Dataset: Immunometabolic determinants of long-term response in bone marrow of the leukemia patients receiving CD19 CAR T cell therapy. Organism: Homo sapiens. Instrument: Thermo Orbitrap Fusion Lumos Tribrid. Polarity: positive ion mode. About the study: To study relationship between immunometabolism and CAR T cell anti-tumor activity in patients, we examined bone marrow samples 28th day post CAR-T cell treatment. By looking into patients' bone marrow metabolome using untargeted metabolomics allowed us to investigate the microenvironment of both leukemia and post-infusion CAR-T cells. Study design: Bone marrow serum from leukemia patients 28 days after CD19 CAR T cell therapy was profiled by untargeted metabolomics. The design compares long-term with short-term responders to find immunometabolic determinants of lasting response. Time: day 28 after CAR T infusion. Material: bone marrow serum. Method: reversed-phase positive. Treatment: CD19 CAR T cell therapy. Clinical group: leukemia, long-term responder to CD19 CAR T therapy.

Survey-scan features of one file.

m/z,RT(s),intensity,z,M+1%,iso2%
125.9862,273,1.5e6,-,-,-
126.1364,273,1.1e6,-,-,-
115.9700,274,7.9e5,-,-,-
138.9860,275,2.2e6,-,-,-
144.9611,275,1.7e6,-,-,-
126.9505,275,1.1e6,-,-,-
114.9710,275,1.0e6,-,-,-
204.9279,275,9.8e5,-,-,-
117.9660,275,7.2e5,-,-,-
118.9629,275,6.7e5,-,-,-
128.0192,275,6.7e5,-,-,-
143.0338,275,5.2e5,-,-,-
135.9454,275,1.1e6,-,-,-
194.9435,277,9.4e5,-,-,-
145.0495,277,8.0e5,-,-,-
128.0192,277,6.1e5,-,-,-
135.9453,279,1.0e6,-,-,-
115.9700,279,8.4e5,-,-,-
130.0079,279,7.8e5,-,-,-
128.0192,281,5.6e5,1,14,-
151.0965,281,6.7e5,-,-,-
125.9862,283,1.6e6,-,-,-
130.0079,283,8.5e5,-,-,-
224.8991,283,8.4e5,-,-,-
149.0233,284,6.3e5,1,12,-
158.9767,284,7.3e5,-,-,-
151.0965,286,6.9e5,-,-,-
115.9700,287,7.5e5,-,-,-
149.0233,292,6.4e5,-,-,-
125.9862,292,1.6e6,-,-,-
145.0495,293,7.1e5,-,-,-
130.0079,293,8.8e5,-,-,-
140.9820,296,2.4e6,-,-,-
186.9563,296,1.5e6,-,-,-
138.9861,298,3.0e6,1,9,87
125.9862,298,1.5e6,1,4,-
130.0079,298,9.7e5,-,-,-
236.9388,298,5.5e5,-,-,-
141.9782,300,4.3e6,-,-,-
125.9862,301,1.5e6,-,-,-
123.0804,303,9.8e5,1,9,-
151.0965,303,7.3e5,-,-,-
116.9663,303,4.1e6,-,-,-
137.9869,303,3.3e6,1,3,22
128.9507,303,1.3e6,-,-,-
194.1176,303,1.3e6,-,-,-
120.0236,303,5.6e5,-,-,-
154.9693,304,5.6e5,-,-,-
130.0079,306,1.0e6,-,-,-
181.9928,306,9.5e5,-,-,-
532.8578,306,3.8e6,-,-,-
532.6572,306,2.6e6,1,9,-
533.0584,306,2.5e6,-,-,-
533.2588,306,1.5e6,-,-,-
665.8205,306,7.1e5,-,-,-
533.4594,306,6.1e5,-,-,-
665.5699,306,5.6e5,2,105,-
217.9596,307,1.5e6,-,-,-
130.0079,308,1.0e6,-,-,-
138.9861,309,2.8e6,-,-,-
113.9637,309,2.2e6,-,-,-
154.9693,309,6.1e5,-,-,-
173.1285,309,1.1e6,1,9,-
120.0236,309,5.9e5,-,-,-
151.0614,309,5.5e5,-,-,-
149.0233,310,5.6e5,-,-,-
122.0964,310,9.4e5,-,-,-
459.8034,311,2.2e6,-,-,-
459.6029,311,2.1e6,-,-,-
460.0037,311,1.6e6,-,-,-
574.5022,311,1.6e6,-,-,-
574.2513,311,1.5e6,2,57,-
460.2042,311,9.4e5,-,-,-
140.9820,312,2.4e6,-,-,-
162.9981,312,2.0e6,-,-,-
130.0079,312,1.0e6,-,-,-
573.0726,313,4.1e6,1,13,-
477.7283,313,3.9e6,3,128,-
573.6739,313,3.0e6,-,-,-
573.8744,313,1.4e6,-,-,-
716.3391,313,1.2e6,-,-,-
409.7687,313,1.1e6,-,-,-
409.9118,313,1.0e6,-,-,-
409.6259,313,8.2e5,-,-,-
716.0886,313,8.2e5,2,135,-
499.4117,313,6.4e5,-,-,-
125.9862,317,1.5e6,-,-,-
138.9861,317,2.6e6,-,-,-
140.9820,317,2.2e6,1,8,-
130.9664,317,7.0e5,-,-,-
139.9872,318,6.4e5,-,-,-
311.1241,319,1.1e6,1,16,-
165.9820,319,5.4e5,-,-,-
151.0965,320,6.9e5,-,-,-
138.9861,321,2.5e6,-,-,-
162.9981,322,2.6e6,-,-,-
540.7599,323,1.1e6,3,151,-
540.9273,323,1.7e6,3,67,-
649.1116,323,9.8e5,-,-,-
648.9113,323,8.0e5,-,-,-
463.7957,323,6.4e5,-,-,-
463.9391,323,5.6e5,-,-,-
649.3121,323,5.4e5,-,-,-
648.7105,323,5.3e5,-,-,-
535.4413,324,2.2e6,-,-,-
535.6417,324,1.6e6,-,-,-
535.2409,324,1.4e6,-,-,-
446.3691,324,1.0e6,-,-,-
446.5364,324,1.0e6,-,-,-
535.8422,324,9.5e5,-,-,-
446.2020,324,6.8e5,2,49,-
669.0498,324,5.5e5,-,-,-
151.0965,324,7.0e5,-,-,-
113.9637,325,2.2e6,1,2,-
140.9820,325,2.0e6,-,-,-
125.9862,326,1.5e6,-,-,-
232.1545,327,1.1e6,1,11,-
130.9664,328,6.6e5,-,-,-
379.7115,330,2.6e6,2,41,-
125.9862,330,1.5e6,-,-,-
149.9665,330,1.2e6,-,-,-
113.9636,331,2.2e6,-,-,-
130.9664,331,7.6e5,-,-,-
126.0913,332,7.7e5,1,8,-
232.1546,333,1.3e6,-,-,-
130.0079,334,9.8e5,-,-,-
139.9872,334,6.2e5,-,-,-
157.0835,334,6.2e5,-,-,-
122.0964,336,8.7e5,-,-,-
243.1830,336,7.6e5,-,-,-
173.1285,337,1.1e6,1,9,-
130.0079,338,9.9e5,-,-,-
116.9661,338,9.2e5,-,-,-
130.9664,338,7.5e5,-,-,-
302.1964,338,3.9e6,1,15,-
138.9860,338,2.1e6,-,-,-
141.9586,338,1.0e6,1,5,-
153.9978,339,1.7e6,-,-,-
116.9661,339,7.4e5,-,-,-
138.9860,341,2.0e6,-,-,-
125.9862,341,1.5e6,-,-,-
145.0352,341,6.7e5,-,-,-
464.2124,342,1.0e6,3,84,-
217.1047,343,3.5e6,1,7,-
140.9820,343,1.6e6,-,-,-
125.9862,343,1.4e6,-,-,-
485.3584,343,1.4e6,-,-,-
157.0835,343,1.2e6,1,6,-
126.1364,343,1.1e6,-,-,-
240.1807,343,9.3e5,-,-,-
151.0965,343,7.4e5,-,-,-
199.0080,343,5.7e5,-,-,-
258.1700,343,5.5e5,-,-,-
130.0079,344,9.5e5,-,-,-
122.0963,345,6.7e5,-,-,-
117.0572,345,3.6e6,1,10,-
142.0650,345,3.4e6,1,8,-
472.6829,345,1.6e6,2,37,-
187.1444,345,6.0e5,-,-,-
1006.2856,345,5.9e5,-,-,-
966.3387,345,5.9e5,-,-,-
503.6471,345,5.4e5,2,80,-
160.0756,346,2.7e6,1,12,-
227.0791,346,2.7e6,-,-,-
115.0541,346,2.5e6,1,8,-
657.1932,346,2.5e6,1,27,-
206.0942,346,2.0e6,-,-,-
471.1141,346,1.5e6,1,29,22
189.0683,346,1.5e6,-,-,-
221.0921,346,1.1e6,-,-,-
447.1336,346,9.6e5,-,-,-
491.6565,346,7.7e5,2,40,-
289.0497,346,7.5e5,-,-,-
313.0300,346,7.2e5,-,-,-
157.0759,346,6.8e5,-,-,-
117.0698,346,6.3e5,-,-,-
221.1699,347,9.3e5,-,-,-
346.2223,347,7.8e5,-,-,-
130.0078,348,8.9e5,-,-,-
141.9585,348,8.5e5,-,-,-
126.0913,348,2.2e6,1,8,-
207.1103,348,6.6e5,-,-,-
128.9507,350,1.2e6,-,-,-
126.1364,350,9.2e5,-,-,-
130.9664,350,6.9e5,-,-,-
281.1132,351,2.3e6,1,18,-
124.0505,351,6.7e5,-,-,-
139.9873,351,6.0e5,-,-,-
289.0050,351,5.4e5,-,-,-
125.9862,352,1.5e6,-,-,-
195.1128,352,1.2e6,1,9,-
141.9586,352,8.7e5,-,-,-
143.0395,352,7.7e5,-,-,-
130.9664,352,6.7e5,-,-,-
151.0965,355,5.8e5,1,9,-
239.1490,355,3.3e6,1,10,-
532.2326,355,8.3e5,2,64,-
125.9862,356,1.4e6,-,-,-
261.1309,356,1.3e6,1,15,-
208.1162,356,9.8e5,-,-,-
